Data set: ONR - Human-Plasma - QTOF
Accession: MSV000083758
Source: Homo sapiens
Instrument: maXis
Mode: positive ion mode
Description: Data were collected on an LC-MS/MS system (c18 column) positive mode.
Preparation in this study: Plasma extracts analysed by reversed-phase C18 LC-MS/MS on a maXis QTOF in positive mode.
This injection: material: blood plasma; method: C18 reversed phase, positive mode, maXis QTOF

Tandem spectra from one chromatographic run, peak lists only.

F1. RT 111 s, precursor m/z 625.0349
622.0284 <999>  623.0313 <175>  540.0063 <108>  477.9901 <41>  558.0170 <35>

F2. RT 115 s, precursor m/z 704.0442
644.0086 <999>  645.0124 <158>  602.0199 <111>  496.8527 <51>  685.9780 <46>

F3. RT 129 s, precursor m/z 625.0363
622.0288 <999>  623.0317 <180>  540.0066 <118>  477.9902 <42>  558.0164 <38>

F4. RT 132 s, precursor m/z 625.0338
622.0287 <999>  623.0311 <175>  540.0061 <105>  477.9894 <43>  558.0164 <40>

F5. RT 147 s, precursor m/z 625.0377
622.0290 <999>  623.0320 <175>  540.0062 <117>  477.9898 <47>  558.0156 <39>

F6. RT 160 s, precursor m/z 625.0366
622.0289 <999>  623.0319 <176>  540.0060 <112>  477.9888 <42>  558.0171 <36>

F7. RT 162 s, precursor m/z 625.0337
622.0285 <999>  623.0317 <174>  540.0062 <112>  477.9897 <39>  558.0170 <35>

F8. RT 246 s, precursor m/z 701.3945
701.3931 <999>  644.0105 <102>

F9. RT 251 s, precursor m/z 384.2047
384.2069 <999>  331.2125 <212>  381.7027 <210>  295.1941 <188>

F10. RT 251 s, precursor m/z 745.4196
745.4202 <999>  745.3095 <19>

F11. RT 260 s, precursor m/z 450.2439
450.2430 <999>  447.2344 <54>  447.7398 <36>  133.0870 <32>  177.1162 <31>
89.0618 <27>  448.2346 <24>  233.0689 <22>  242.0997 <21>  299.0988 <21>
217.0830 <20>

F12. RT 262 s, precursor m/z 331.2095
331.2087 <999>  255.1129 <678>  227.1177 <204>  227.0817 <90>  240.0881 <82>
301.1165 <79>  329.1945 <56>  241.0964 <52>  210.0921 <52>  256.1169 <49>
283.1061 <46>  268.0824 <42>  212.1003 <37>  228.1228 <35>  187.0866 <33>
242.1070 <32>  239.0841 <24>  211.0894 <23>  199.1232 <21>  123.1163 <21>

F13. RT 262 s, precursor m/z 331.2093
331.2096 <999>  255.1130 <661>  227.1173 <242>  240.0873 <101>  329.1928 <91>
227.0814 <81>  241.0977 <73>  210.0915 <64>  213.1005 <52>  256.1209 <51>
212.1025 <49>  301.1190 <48>  211.0853 <39>  268.0877 <36>  211.0625 <33>
188.0709 <28>  199.1232 <28>  184.1081 <26>  187.0819 <25>  253.0948 <21>
225.0642 <20>  266.0817 <20>

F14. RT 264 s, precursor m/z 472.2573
472.2560 <999>  142.9404 <100>  469.2436 <49>  469.7523 <37>  233.0706 <36>
162.0906 <36>  205.0453 <33>

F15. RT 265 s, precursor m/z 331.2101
241.0974 <999>  226.0736 <354>  283.1075 <305>  255.1127 <229>  213.1028 <179>
240.0902 <172>  229.0975 <113>  242.1000 <112>  227.1196 <96>  212.0964 <93>
227.0796 <66>  331.2094 <63>  198.0828 <51>  284.1108 <46>  225.0674 <38>
185.1078 <37>  301.1169 <37>  209.1061 <34>  268.0815 <32>

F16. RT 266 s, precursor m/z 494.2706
494.2706 <999>  320.1292 <93>  491.2606 <54>  492.2867 <31>  259.0462 <29>
491.7606 <26>  144.0766 <25>  142.9376 <22>  89.0606 <22>  457.1578 <21>
350.2381 <20>  439.1560 <19>  332.2191 <18>  188.0670 <18>  344.1293 <18>
202.0640 <17>  207.0490 <17>  323.1270 <15>  136.0770 <15>  133.0873 <14>
318.2172 <14>

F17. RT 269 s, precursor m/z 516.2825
516.2841 <999>  333.0643 <60>  513.7762 <35>  89.0613 <25>  164.9229 <25>
513.2715 <22>  262.1226 <20>  514.2552 <19>  133.0875 <18>  301.1031 <16>
162.0929 <15>  177.1147 <15>

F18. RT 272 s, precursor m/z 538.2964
538.2963 <999>  177.1103 <60>

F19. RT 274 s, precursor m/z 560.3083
560.3075 <999>  387.2187 <36>  133.0860 <35>  89.0589 <30>  557.2948 <26>
80.9475 <21>  557.7924 <17>  558.3017 <15>  263.1261 <14>

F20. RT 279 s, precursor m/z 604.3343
604.3336 <999>  177.1117 <94>  299.1346 <89>  133.0851 <65>  602.3184 <50>

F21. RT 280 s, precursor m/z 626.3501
623.0310 <999>  624.0333 <269>  626.3466 <121>  541.0063 <113>  622.0275 <51>
559.0207 <34>  478.9926 <33>

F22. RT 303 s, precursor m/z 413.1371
142.9387 <999>  253.1945 <288>  254.1981 <117>  213.1638 <111>  197.1336 <105>
211.1492 <65>  145.1060 <51>  198.1341 <48>  144.9309 <46>  158.1054 <45>
159.1168 <45>  171.1116 <44>  161.1342 <43>  173.1341 <41>  105.0703 <40>
147.1193 <38>  271.2070 <38>

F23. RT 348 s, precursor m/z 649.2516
299.1398 <999>  300.1423 <209>  326.1266 <117>  649.2488 <113>  428.1560 <85>
284.1139 <56>  301.1195 <51>  429.1640 <50>  327.1342 <42>  255.1104 <41>
271.1431 <32>  285.1240 <30>

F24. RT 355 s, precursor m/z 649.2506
299.1398 <999>  300.1423 <257>  326.1258 <111>  649.2499 <96>  428.1573 <65>
301.1196 <58>  301.1443 <47>  255.1129 <44>  327.1336 <42>  429.1620 <35>

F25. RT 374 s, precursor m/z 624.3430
622.0292 <999>  540.0071 <110>  255.2111 <102>  477.9896 <42>  558.0173 <37>

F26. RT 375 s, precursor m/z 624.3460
622.0288 <999>  255.2110 <290>  540.0063 <117>  273.2221 <69>  256.2139 <58>
449.2532 <43>  477.9897 <42>  558.0172 <42>

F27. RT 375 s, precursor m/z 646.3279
469.2932 <999>  470.2956 <325>  451.2828 <152>  646.3283 <109>  471.2997 <53>
511.3047 <45>  452.2837 <44>

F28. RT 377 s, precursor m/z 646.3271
469.2919 <999>  470.2956 <290>  451.2822 <188>  646.3292 <65>  452.2812 <64>
179.0701 <54>  511.3039 <53>  644.0125 <47>  512.3082 <32>

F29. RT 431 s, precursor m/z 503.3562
503.3563 <999>  467.2997 <160>  468.2960 <49>  501.3253 <34>

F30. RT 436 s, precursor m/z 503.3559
503.3540 <999>  467.2953 <147>  487.3449 <42>  153.1241 <37>  468.2952 <34>

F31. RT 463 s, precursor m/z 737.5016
737.5021 <999>  703.3428 <69>  343.2142 <46>

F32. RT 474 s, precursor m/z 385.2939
385.2928 <999>  181.0510 <108>  153.0547 <46>  324.3287 <44>  109.0659 <41>
82.9453 <29>  339.2315 <27>  95.0886 <23>

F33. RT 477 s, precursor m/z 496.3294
496.3296 <999>  493.2727 <111>  494.2808 <70>  397.1524 <59>

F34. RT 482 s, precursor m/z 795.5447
795.5422 <999>

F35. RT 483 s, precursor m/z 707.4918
707.4914 <999>  425.2863 <13>

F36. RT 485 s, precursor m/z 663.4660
663.4664 <999>  343.2173 <23>  345.2298 <17>  661.4241 <14>

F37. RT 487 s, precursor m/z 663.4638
663.4677 <999>  345.2332 <79>  136.0601 <45>  343.2230 <35>

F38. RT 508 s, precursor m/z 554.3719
554.3718 <999>  551.6310 <50>  311.2967 <47>  163.0731 <21>  447.2857 <18>
201.1114 <17>  237.1181 <14>  552.3536 <13>  552.6517 <13>  221.1127 <13>

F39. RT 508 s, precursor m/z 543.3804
389.2526 <999>  447.2963 <768>  505.3320 <682>  117.0917 <523>  331.2085 <418>
255.1567 <309>  81.0314 <290>  390.2518 <216>  448.2957 <212>  511.3466 <194>
175.1407 <187>  371.2380 <181>  176.1355 <179>  387.2404 <177>  445.2838 <169>

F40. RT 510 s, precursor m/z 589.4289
589.4289 <999>  587.5513 <116>  519.2601 <63>  553.3427 <38>  138.9043 <34>
520.2685 <26>  345.1564 <22>
